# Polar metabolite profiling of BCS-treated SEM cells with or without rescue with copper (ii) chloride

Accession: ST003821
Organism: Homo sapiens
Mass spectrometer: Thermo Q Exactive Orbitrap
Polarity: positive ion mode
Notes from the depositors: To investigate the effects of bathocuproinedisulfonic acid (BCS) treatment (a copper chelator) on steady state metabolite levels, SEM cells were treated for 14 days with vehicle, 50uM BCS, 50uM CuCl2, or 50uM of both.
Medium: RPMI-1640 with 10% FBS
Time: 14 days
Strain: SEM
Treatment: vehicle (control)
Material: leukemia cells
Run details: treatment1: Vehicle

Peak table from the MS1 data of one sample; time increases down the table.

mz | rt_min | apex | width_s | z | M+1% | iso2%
203.062 | 6.31 | 1.1e5 | 78 | - | - | -
155.081 | 6.33 | 5.8e5 | 6 | - | - | -
630.045 | 6.33 | 5.8e5 | 50 | 1 | 27 | 17
143.082 | 6.33 | 3.0e5 | 28 | - | - | -
260.113 | 6.33 | 2.2e5 | 31 | - | - | -
161.092 | 6.33 | 1.8e5 | 4 | - | - | -
192.138 | 6.33 | 1.1e5 | 43 | - | - | -
277.102 | 6.33 | 8.3e4 | 28 | - | - | -
123.040 | 6.33 | 6.2e4 | 10 | - | - | -
173.081 | 6.33 | 6.2e4 | 21 | - | - | -
334.112 | 6.36 | 9.4e4 | 24 | - | - | -
185.165 | 6.36 | 9.3e4 | 24 | - | - | -
230.175 | 6.36 | 8.9e4 | 31 | - | - | -
98.984 | 6.36 | 7.9e4 | 69 | - | - | -
127.112 | 6.36 | 7.0e4 | 38 | - | - | -
836.906 | 6.38 | 5.3e5 | 37 | 1 | 36 | 28
156.066 | 6.38 | 2.5e5 | 21 | - | - | -
155.075 | 6.38 | 2.1e5 | 19 | - | - | -
496.938 | 6.38 | 1.8e5 | 54 | - | - | -
138.054 | 6.38 | 1.7e5 | 21 | - | - | -
191.128 | 6.38 | 1.3e5 | 139 | - | - | -
235.169 | 6.38 | 7.7e4 | 46 | - | - | -
117.070 | 6.38 | 7.4e4 | 24 | - | - | -
136.062 | 6.38 | 7.2e4 | 59 | - | - | -
287.221 | 6.38 | 6.8e4 | 37 | - | - | -
153.127 | 6.38 | 6.3e4 | 16 | - | - | -
170.092 | 6.38 | 6.3e4 | 13 | - | - | -
156.065 | 6.41 | 1.9e5 | 41 | - | - | -
852.881 | 6.41 | 1.6e5 | 34 | 1 | 41 | -
513.085 | 6.41 | 7.8e4 | 35 | - | - | -
109.101 | 6.41 | 7.0e4 | 25 | - | - | -
601.068 | 6.41 | 7.0e4 | 13 | - | - | -
140.044 | 6.43 | 4.8e5 | 21 | - | - | -
137.045 | 6.43 | 4.1e5 | 22 | - | - | -
130.159 | 6.43 | 2.8e5 | 24 | - | - | -
370.118 | 6.43 | 1.2e5 | 16 | - | - | -
286.248 | 6.43 | 1.2e5 | 49 | - | - | -
302.243 | 6.43 | 1.2e5 | 78 | - | - | -
111.059 | 6.43 | 9.2e4 | 13 | - | - | -
312.126 | 6.43 | 7.4e4 | 25 | - | - | -
385.008 | 6.43 | 6.3e4 | 31 | - | - | -
104.053 | 6.45 | 7.4e5 | 21 | - | - | -
444.378 | 6.45 | 4.4e5 | 135 | 1 | 37 | -
721.502 | 6.45 | 3.9e5 | 58 | 1 | 54 | -
146.060 | 6.45 | 3.7e5 | 19 | - | - | -
461.358 | 6.45 | 2.4e5 | 88 | - | - | -
159.092 | 6.45 | 2.0e5 | 18 | - | - | -
203.175 | 6.45 | 1.9e5 | 100 | - | - | -
118.065 | 6.45 | 1.9e5 | 28 | - | - | -
132.081 | 6.45 | 1.5e5 | 22 | - | - | -
154.050 | 6.45 | 1.5e5 | 49 | - | - | -
506.256 | 6.45 | 1.1e5 | 66 | - | - | -
457.303 | 6.45 | 9.5e4 | 33 | - | - | -
151.058 | 6.45 | 9.3e4 | 19 | - | - | -
172.067 | 6.45 | 8.4e4 | 16 | - | - | -
126.091 | 6.45 | 8.3e4 | 44 | - | - | -
130.065 | 6.45 | 8.2e4 | 10 | - | - | -
386.161 | 6.45 | 7.8e4 | 46 | - | - | -
196.060 | 6.45 | 7.4e4 | 13 | - | - | -
161.096 | 6.45 | 7.1e4 | 25 | - | - | -
456.917 | 6.45 | 6.2e4 | 19 | - | - | -
125.023 | 6.45 | 6.1e4 | 12 | - | - | -
440.941 | 6.48 | 2.1e5 | 35 | - | - | -
518.256 | 6.48 | 1.9e5 | 27 | - | - | -
438.219 | 6.48 | 1.5e5 | 121 | - | - | -
157.079 | 6.48 | 9.6e4 | 18 | - | - | -
398.113 | 6.48 | 8.4e4 | 19 | - | - | -
250.988 | 6.48 | 7.5e4 | 62 | - | - | -
214.099 | 6.48 | 6.3e4 | 12 | - | - | -
102.091 | 6.48 | 6.3e4 | 33 | - | - | -
381.170 | 6.48 | 6.3e4 | 19 | - | - | -
156.067 | 6.50 | 2.5e5 | 15 | - | - | -
144.081 | 6.50 | 2.2e5 | 19 | - | - | -
157.071 | 6.50 | 2.1e5 | 24 | - | - | -
107.065 | 6.50 | 1.5e5 | 21 | - | - | -
107.070 | 6.50 | 7.4e4 | 43 | - | - | -
189.087 | 6.53 | 6.4e5 | 19 | - | - | -
123.055 | 6.55 | 2.5e5 | 19 | - | - | -
170.117 | 6.55 | 2.0e5 | 27 | - | - | -
308.117 | 6.55 | 9.0e4 | 13 | - | - | -
227.079 | 6.55 | 7.0e4 | 9 | - | - | -
477.367 | 6.58 | 6.3e4 | 27 | - | - | -
217.082 | 6.60 | 6.3e5 | 15 | - | - | -
146.118 | 6.60 | 7.4e4 | 30 | - | - | -
174.112 | 6.60 | 6.9e4 | 40 | - | - | -
87.044 | 6.60 | 6.3e4 | 24 | - | - | -
206.067 | 6.60 | 6.2e4 | 31 | - | - | -
142.123 | 6.63 | 8.5e4 | 49 | - | - | -
646.020 | 6.63 | 7.6e4 | 41 | - | - | -
212.091 | 6.65 | 1.1e5 | 15 | - | - | -
305.059 | 6.65 | 8.1e4 | 31 | - | - | -
396.996 | 6.65 | 6.6e4 | 37 | - | - | -
199.071 | 6.68 | 1.2e5 | 21 | - | - | -
118.123 | 6.68 | 9.7e4 | 30 | - | - | -
462.986 | 6.68 | 8.0e4 | 25 | - | - | -
216.196 | 6.68 | 7.3e4 | 24 | - | - | -
340.029 | 6.68 | 6.9e4 | 22 | - | - | -
189.993 | 6.70 | 7.3e4 | 27 | - | - | -
466.906 | 6.70 | 6.3e4 | 15 | - | - | -
178.123 | 6.73 | 2.4e5 | 18 | - | - | -
